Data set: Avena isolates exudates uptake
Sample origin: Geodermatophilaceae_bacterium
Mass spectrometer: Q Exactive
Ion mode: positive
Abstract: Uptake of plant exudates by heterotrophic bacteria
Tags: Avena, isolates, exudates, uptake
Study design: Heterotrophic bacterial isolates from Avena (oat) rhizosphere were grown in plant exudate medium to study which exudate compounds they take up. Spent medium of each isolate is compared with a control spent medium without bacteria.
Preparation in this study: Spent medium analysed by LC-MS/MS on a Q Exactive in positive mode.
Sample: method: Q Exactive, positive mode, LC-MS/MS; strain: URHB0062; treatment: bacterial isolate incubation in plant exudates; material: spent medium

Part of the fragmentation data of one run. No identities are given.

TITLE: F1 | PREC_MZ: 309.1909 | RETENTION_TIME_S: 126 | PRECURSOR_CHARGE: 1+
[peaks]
[59.0504, 6];
[69.0709, 3];
[73.0294, 4];
[87.0450, 41];
[89.0607, 100];
[115.0761, 14];
[117.0556, 4];
[125.0964, 3];
[127.0760, 9];
[129.0916, 4];
[131.0708, 2];
[133.0865, 33];
[141.0917, 9];
[151.0970, 8];
[175.0970, 18];
[177.1128, 44];
[233.1396, 4];
[273.1872, 7];
[275.1847, 9];
[291.1494, 4];
[291.1825, 25];
[291.2535, 3];
[292.2572, 3]

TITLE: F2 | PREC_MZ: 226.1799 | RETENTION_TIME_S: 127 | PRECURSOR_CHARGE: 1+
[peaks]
[55.0554, 2];
[57.0710, 2];
[67.0552, 4];
[69.0708, 2];
[81.0708, 11];
[83.0865, 11];
[93.0708, 2];
[95.0863, 9];
[97.0656, 2];
[97.1020, 7];
[107.0862, 8];
[109.1019, 3];
[110.0973, 2];
[111.0812, 5];
[114.0919, 2];
[121.1022, 8];
[124.1128, 2];
[128.1078, 2];
[135.1176, 2];
[163.1488, 20];
[164.1517, 2];
[173.1335, 6];
[180.1753, 38];
[181.1593, 11];
[181.1767, 2];
[198.1859, 11];
[208.1710, 2];
[226.1810, 100]

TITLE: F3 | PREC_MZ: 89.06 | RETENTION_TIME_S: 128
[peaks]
[70.0662, 100];
[71.0695, 9];
[72.0454, 62];
[72.0818, 2];
[89.0606, 23]

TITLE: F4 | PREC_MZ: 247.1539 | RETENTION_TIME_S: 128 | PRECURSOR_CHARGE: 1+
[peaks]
[57.0347, 2];
[59.0503, 22];
[69.0346, 17];
[85.0657, 8];
[85.1019, 3];
[87.0450, 100];
[89.0607, 45];
[103.0761, 7];
[107.0711, 3];
[109.0293, 2];
[109.1020, 3];
[115.0763, 6];
[127.0395, 3];
[127.0760, 100];
[131.0708, 33];
[133.0865, 47];
[141.0918, 7];
[189.1131, 16];
[215.0464, 4];
[229.1440, 3];
[247.1529, 31]

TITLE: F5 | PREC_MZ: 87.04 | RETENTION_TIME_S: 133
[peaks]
[58.0662, 3];
[70.0662, 100]

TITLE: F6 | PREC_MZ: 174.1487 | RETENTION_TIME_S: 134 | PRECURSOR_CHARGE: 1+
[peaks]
[59.0503, 1];
[60.0454, 1];
[86.0611, 1];
[87.0448, 2];
[98.0973, 2];
[98.9850, 4];
[116.1082, 1];
[132.0584, 1];
[156.1389, 14];
[157.1422, 1];
[174.1495, 100]

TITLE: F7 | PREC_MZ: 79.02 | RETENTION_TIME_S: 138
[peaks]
[61.0117, 23];
[62.0196, 5];
[62.9909, 2];
[63.9988, 75];
[79.0222, 100]

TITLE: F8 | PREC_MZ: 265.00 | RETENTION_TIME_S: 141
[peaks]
[223.9777, 41];
[241.9883, 100];
[256.0040, 33]

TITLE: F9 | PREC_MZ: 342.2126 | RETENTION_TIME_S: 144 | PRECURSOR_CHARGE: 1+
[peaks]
[62.0044, 3];
[80.0980, 3];
[87.0449, 26];
[89.0606, 66];
[113.0603, 33];
[131.0707, 5];
[133.0865, 93];
[177.1128, 14];
[219.1240, 6];
[221.1391, 15];
[307.1759, 100];
[308.1792, 5];
[324.2171, 3];
[325.1863, 26]

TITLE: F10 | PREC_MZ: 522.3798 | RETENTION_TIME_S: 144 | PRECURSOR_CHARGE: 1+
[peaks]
[147.1180, 5];
[161.1339, 4];
[173.1336, 4];
[175.1489, 16];
[185.1330, 5];
[187.1489, 16];
[189.1651, 4];
[191.1429, 3];
[203.1439, 5];
[205.1594, 26];
[213.1276, 5];
[223.1695, 28];
[231.1389, 18];
[249.1486, 5];
[307.2267, 13];
[393.2794, 7];
[415.3015, 5];
[421.3126, 4];
[427.2849, 15];
[433.3122, 14];
[451.3234, 41];
[452.3247, 6];
[469.3337, 86];
[470.3356, 14];
[487.3451, 64];
[505.3550, 100];
[506.3535, 15];
[522.3818, 85]

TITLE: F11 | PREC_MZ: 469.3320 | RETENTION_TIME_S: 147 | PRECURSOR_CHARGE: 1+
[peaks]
[105.0708, 2];
[119.0868, 2];
[121.1023, 2];
[135.1178, 2];
[145.1022, 2];
[147.1177, 4];
[161.1337, 2];
[175.1498, 4];
[183.0668, 2];
[185.1341, 4];
[187.1485, 7];
[191.1435, 7];
[201.1649, 2];
[203.1450, 2];
[205.1593, 9];
[213.1299, 1];
[215.1435, 2];
[223.1716, 4];
[231.1393, 6];
[233.1553, 5];
[307.2285, 4];
[393.2820, 2];
[421.3114, 4];
[427.2873, 3];
[433.3120, 5];
[439.3235, 6];
[451.3232, 19];
[469.3339, 100]

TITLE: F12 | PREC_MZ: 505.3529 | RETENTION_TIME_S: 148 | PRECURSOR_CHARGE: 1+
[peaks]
[81.0706, 4];
[119.0864, 5];
[121.1019, 4];
[145.1021, 6];
[147.1175, 12];
[159.1170, 7];
[161.1334, 6];
[173.1338, 4];
[175.1493, 13];
[185.1325, 4];
[187.1487, 18];
[199.1485, 4];
[201.1648, 6];
[203.1439, 11];
[205.1589, 38];
[219.1756, 4];
[223.1698, 28];
[231.1394, 21];
[307.2268, 18];
[393.2820, 7];
[427.2798, 12];
[433.3102, 14];
[451.3232, 39];
[452.3233, 6];
[469.3333, 100];
[470.3348, 15];
[487.3442, 85];
[488.3452, 6]

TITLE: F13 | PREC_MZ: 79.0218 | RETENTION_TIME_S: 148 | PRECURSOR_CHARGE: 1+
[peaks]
[61.0118, 21];
[62.0196, 5];
[62.9911, 2];
[63.0006, 2];
[63.9988, 69];
[79.0222, 100]

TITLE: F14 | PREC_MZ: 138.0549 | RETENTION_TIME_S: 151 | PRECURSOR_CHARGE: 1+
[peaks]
[55.0190, 1];
[67.0428, 1];
[67.0552, 1];
[69.0346, 1];
[70.0297, 1];
[78.0348, 4];
[80.0504, 1];
[81.0706, 2];
[82.0662, 2];
[83.0613, 2];
[83.0866, 1];
[92.0505, 1];
[93.0708, 1];
[95.0374, 1];
[95.0865, 1];
[96.0455, 2];
[107.0612, 1];
[108.0452, 4];
[109.0531, 13];
[109.0769, 1];
[110.0244, 1];
[110.0609, 16];
[120.0449, 3];
[121.0292, 1];
[121.0767, 2];
[138.0555, 100]

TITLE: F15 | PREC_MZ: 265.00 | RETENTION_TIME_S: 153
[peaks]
[69.0345, 3];
[72.0453, 3];
[99.0562, 4];
[100.0401, 7];
[119.0499, 4];
[129.0552, 4];
[150.0781, 5];
[223.9775, 40];
[241.9883, 100];
[256.0038, 32]

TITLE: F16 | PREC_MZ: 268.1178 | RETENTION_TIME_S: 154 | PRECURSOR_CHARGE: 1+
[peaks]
[60.0453, 2];
[72.0454, 100];
[74.0610, 3];
[86.0607, 2];
[102.0556, 13];
[105.0343, 15];
[106.0377, 2];
[111.0556, 2];
[130.0866, 4];
[132.0662, 9];
[137.0599, 17];
[163.0763, 2];
[167.0711, 2];
[177.0540, 3];
[179.0706, 7];
[189.0681, 2];
[191.0715, 3];
[205.0866, 4];
[220.0973, 3];
[221.0824, 4];
[232.0972, 10];
[250.1080, 11];
[268.1186, 93]

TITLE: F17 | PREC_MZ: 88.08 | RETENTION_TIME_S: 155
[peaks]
[59.0615, 5];
[70.0297, 2];
[70.0661, 24];
[72.0454, 4];
[88.0766, 100]

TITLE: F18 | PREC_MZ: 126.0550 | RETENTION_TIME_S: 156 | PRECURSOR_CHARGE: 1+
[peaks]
[53.0397, 3];
[69.0345, 4];
[81.0344, 5];
[84.0453, 3];
[95.0612, 13];
[108.0452, 96];
[109.0485, 4];
[126.0556, 100]

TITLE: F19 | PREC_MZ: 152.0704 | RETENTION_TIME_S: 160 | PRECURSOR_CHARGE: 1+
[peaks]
[58.0663, 3];
[59.0740, 3];
[80.0504, 4];
[94.0423, 2];
[104.0502, 8];
[105.0583, 8];
[106.0661, 3];
[108.0454, 3];
[110.0372, 2];
[120.0451, 19];
[121.0486, 3];
[133.0529, 21];
[134.0607, 100];
[135.0645, 5];
[152.0712, 11]

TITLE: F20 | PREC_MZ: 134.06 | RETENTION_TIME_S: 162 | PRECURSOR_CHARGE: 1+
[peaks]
[79.0552, 10];
[88.0765, 2];
[91.0551, 15];
[104.0502, 4];
[105.0344, 1];
[105.0707, 1];
[106.0659, 37];
[106.0869, 3];
[107.0499, 1];
[107.0693, 2];
[109.0657, 2];
[116.0501, 10];
[116.0715, 2];
[120.0455, 1];
[132.0450, 2];
[134.0606, 100]

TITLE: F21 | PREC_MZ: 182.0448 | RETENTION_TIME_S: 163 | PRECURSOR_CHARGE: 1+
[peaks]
[66.8810, 1];
[95.0135, 2];
[96.0448, 1];
[100.0512, 2];
[108.0451, 10];
[110.0610, 7];
[121.1021, 2];
[136.0398, 15];
[154.0504, 19];
[163.0502, 4];
[164.0348, 32];
[164.0708, 2];
[165.0659, 2];
[182.0464, 100]

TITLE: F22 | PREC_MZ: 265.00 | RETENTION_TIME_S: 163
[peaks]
[72.0455, 5];
[99.0561, 21];
[223.9776, 41];
[237.9938, 3];
[241.9882, 100];
[256.0038, 34]

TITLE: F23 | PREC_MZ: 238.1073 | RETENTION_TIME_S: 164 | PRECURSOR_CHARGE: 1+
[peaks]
[60.0455, 4];
[72.0454, 100];
[74.0610, 6];
[86.0609, 5];
[89.0607, 3];
[102.0557, 13];
[107.0499, 17];
[121.0653, 5];
[147.0446, 3];
[149.0604, 9];
[161.0603, 4];
[175.0757, 4];
[190.0873, 10];
[202.0866, 6];
[220.0976, 17];
[238.1081, 82]

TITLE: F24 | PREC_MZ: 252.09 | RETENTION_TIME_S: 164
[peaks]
[59.0504, 9];
[98.9850, 23];
[117.0556, 7];
[146.0610, 2];
[172.0399, 35];
[190.0502, 3];
[204.0665, 100];
[205.0690, 6];
[216.0658, 2];
[223.9778, 6];
[234.0770, 2];
[241.9884, 10];
[252.0876, 37]

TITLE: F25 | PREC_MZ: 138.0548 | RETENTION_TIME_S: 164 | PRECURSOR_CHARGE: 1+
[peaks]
[55.0553, 2];
[67.0426, 2];
[67.0552, 7];
[69.0345, 3];
[80.0503, 3];
[81.0710, 3];
[82.0661, 12];
[83.0864, 4];
[92.0507, 2];
[93.0343, 3];
[93.0708, 7];
[95.0374, 2];
[95.0497, 3];
[110.0608, 63];
[111.0448, 44];
[120.0453, 14];
[121.0293, 2];
[121.0526, 2];
[138.0555, 100]

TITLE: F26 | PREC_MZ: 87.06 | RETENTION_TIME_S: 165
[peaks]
[59.0616, 1];
[70.0297, 1];
[70.0661, 26];
[87.0562, 100]

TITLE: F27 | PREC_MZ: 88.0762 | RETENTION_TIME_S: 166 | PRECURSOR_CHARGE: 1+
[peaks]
[70.0662, 27];
[72.0454, 4];
[88.0766, 100]

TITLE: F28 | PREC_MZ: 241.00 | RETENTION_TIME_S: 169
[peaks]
[60.0455, 4];
[99.0812, 6];
[199.8054, 4];
[213.9933, 100];
[223.0413, 5];
[223.9779, 59];
[232.0042, 74]

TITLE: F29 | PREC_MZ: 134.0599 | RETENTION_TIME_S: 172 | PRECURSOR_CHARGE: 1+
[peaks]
[53.0396, 1];
[78.0473, 1];
[79.0552, 8];
[91.0551, 15];
[95.0498, 1];
[104.0501, 4];
[105.0341, 2];
[105.0581, 1];
[106.0659, 31];
[107.0499, 1];
[107.0693, 1];
[109.0655, 2];
[116.0501, 11];
[124.0527, 1];
[132.0450, 1];
[134.0606, 100]

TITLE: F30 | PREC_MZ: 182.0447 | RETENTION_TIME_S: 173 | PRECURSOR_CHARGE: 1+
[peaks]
[55.0188, 1];
[71.0501, 4];
[82.0658, 1];
[83.0866, 1];
[92.0505, 1];
[94.0657, 1];
[95.0137, 6];
[100.0511, 3];
[108.0452, 9];
[110.0609, 8];
[117.0555, 1];
[123.0560, 1];
[136.0399, 17];
[136.0764, 1];
[138.0553, 2];
[154.0504, 27];
[163.0516, 4];
[164.0348, 41];
[164.0704, 1];
[165.0388, 1];
[165.0660, 3];
[182.0454, 100]

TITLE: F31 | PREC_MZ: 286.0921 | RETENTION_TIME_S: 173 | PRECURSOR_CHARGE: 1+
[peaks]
[60.0455, 4];
[85.0293, 2];
[112.0400, 2];
[113.0591, 2];
[120.0833, 2];
[154.0510, 8];
[162.8492, 2];
[166.0504, 22];
[180.0665, 10];
[184.1700, 9];
[236.0587, 2];
[250.0722, 12];
[255.0802, 3];
[268.0833, 30];
[286.0930, 100]

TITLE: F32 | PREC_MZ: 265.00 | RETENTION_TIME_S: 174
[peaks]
[127.0393, 2];
[196.9669, 2];
[223.9776, 46];
[237.9945, 2];
[241.9882, 100];
[256.0040, 36]

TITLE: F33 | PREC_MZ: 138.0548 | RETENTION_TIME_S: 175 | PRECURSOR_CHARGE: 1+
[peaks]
[55.0552, 1];
[65.0397, 3];
[67.0425, 2];
[67.0552, 7];
[69.0346, 2];
[80.0505, 2];
[81.0708, 2];
[82.0662, 12];
[83.0613, 3];
[83.0863, 2];
[93.0349, 2];
[93.0706, 3];
[95.0499, 2];
[95.0866, 2];
[96.0453, 2];
[108.0453, 1];
[110.0608, 62];
[111.0448, 43];
[120.0450, 14];
[121.0403, 2];
[121.0536, 2];
[123.9886, 2];
[136.0394, 2];
[138.0555, 100]

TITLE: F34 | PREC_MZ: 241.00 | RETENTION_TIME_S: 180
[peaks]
[147.0452, 4];
[212.8970, 4];
[213.9929, 100];
[223.9775, 59];
[232.0040, 63]

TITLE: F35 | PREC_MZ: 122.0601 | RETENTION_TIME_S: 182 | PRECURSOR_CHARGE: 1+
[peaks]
[53.0397, 2];
[67.0553, 6];
[81.0707, 7];
[93.0707, 3];
[94.0660, 100];
[95.0500, 26];
[122.0606, 66]

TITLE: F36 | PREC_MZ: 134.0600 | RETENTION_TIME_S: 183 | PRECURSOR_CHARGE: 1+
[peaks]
[53.0396, 1];
[74.0612, 1];
[79.0552, 9];
[88.0228, 1];
[91.0551, 18];
[93.0709, 1];
[95.0498, 1];
[104.0504, 4];
[105.0342, 1];
[105.0581, 1];
[105.0705, 1];
[106.0659, 29];
[107.0501, 2];
[107.0693, 2];
[109.0656, 1];
[116.0502, 11];
[116.0711, 1];
[116.0919, 1];
[124.0524, 2];
[132.0452, 1];
[134.0606, 100]

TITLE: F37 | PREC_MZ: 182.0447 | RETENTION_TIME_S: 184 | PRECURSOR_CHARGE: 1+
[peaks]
[53.9150, 2];
[76.0656, 2];
[83.0862, 4];
[95.0137, 4];
[100.0514, 13];
[108.0451, 9];
[110.0607, 10];
[121.1020, 3];
[136.0402, 19];
[136.0759, 3];
[154.0506, 28];
[163.0507, 4];
[164.0346, 43];
[164.0706, 4];
[182.0453, 100]

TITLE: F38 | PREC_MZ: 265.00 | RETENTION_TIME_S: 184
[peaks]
[196.9671, 2];
[223.9775, 43];
[237.9945, 2];
[241.9882, 100];
[256.0038, 31]

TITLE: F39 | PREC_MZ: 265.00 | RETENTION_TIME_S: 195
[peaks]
[196.9670, 2];
[223.9776, 45];
[237.9928, 3];
[241.9882, 100];
[256.0039, 35]

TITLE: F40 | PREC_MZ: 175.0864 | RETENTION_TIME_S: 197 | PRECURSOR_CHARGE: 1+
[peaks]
[50.0164, 3];
[59.0330, 3];
[84.0451, 4];
[87.0449, 7];
[94.0659, 3];
[98.9850, 33];
[114.0554, 3];
[130.0659, 33];
[131.0689, 3];
[132.0451, 48];
[146.0603, 3];
[157.0762, 30];
[158.0607, 100];
[175.0872, 61]

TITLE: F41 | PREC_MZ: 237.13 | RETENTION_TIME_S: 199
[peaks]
[59.0502, 5];
[72.0452, 2];
[103.0397, 100];
[129.1031, 3];
[191.1415, 2];
[219.0787, 8]

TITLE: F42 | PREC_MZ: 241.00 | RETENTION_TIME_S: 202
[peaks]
[60.0454, 3];
[73.0292, 3];
[166.1399, 3];
[177.1282, 7];
[205.1232, 7];
[213.9932, 100];
[222.0776, 4];
[223.1336, 5];
[223.9777, 44];
[232.0040, 64]

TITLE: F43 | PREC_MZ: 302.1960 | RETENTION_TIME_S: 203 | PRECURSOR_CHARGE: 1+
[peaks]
[102.0921, 36];
[123.1176, 12];
[202.1080, 4];
[302.1970, 100]

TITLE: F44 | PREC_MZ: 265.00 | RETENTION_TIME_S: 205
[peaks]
[223.9775, 42];
[241.9882, 100];
[256.0038, 34]

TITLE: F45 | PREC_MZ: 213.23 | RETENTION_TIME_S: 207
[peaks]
[88.0766, 9];
[131.0821, 2];
[205.0576, 1];
[213.2331, 100]

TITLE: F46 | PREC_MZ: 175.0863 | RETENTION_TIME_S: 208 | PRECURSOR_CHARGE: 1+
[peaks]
[59.0502, 5];
[84.0454, 6];
[87.0450, 10];
[92.0263, 3];
[98.0973, 12];
[98.9849, 38];
[101.9860, 3];
[114.0554, 4];
[116.1081, 4];
[130.0655, 40];
[132.0448, 43];
[156.1381, 6];
[157.0764, 28];
[158.0606, 100];
[175.0874, 47]

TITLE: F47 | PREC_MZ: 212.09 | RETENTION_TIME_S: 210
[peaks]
[53.9975, 23];
[88.0765, 100];
[90.0921, 37]

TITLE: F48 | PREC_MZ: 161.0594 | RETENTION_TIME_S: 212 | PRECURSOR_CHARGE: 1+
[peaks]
[103.0396, 6];
[105.0709, 3];
[133.0653, 52];
[134.0603, 14];
[161.0602, 100]

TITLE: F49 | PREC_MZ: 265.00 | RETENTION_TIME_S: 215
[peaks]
[196.9663, 2];
[223.9775, 42];
[241.9881, 100];
[256.0038, 33]

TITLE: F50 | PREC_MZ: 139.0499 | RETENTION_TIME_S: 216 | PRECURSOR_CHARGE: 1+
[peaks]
[83.0864, 4];
[121.0402, 100];
[122.0434, 4];
[122.0845, 2];
[139.0507, 32]

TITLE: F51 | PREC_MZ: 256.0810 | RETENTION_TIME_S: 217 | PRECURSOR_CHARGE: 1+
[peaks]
[60.0455, 3];
[174.1494, 52];
[190.0507, 5];
[196.0609, 24];
[211.1119, 4];
[238.0721, 4];
[256.0823, 100]
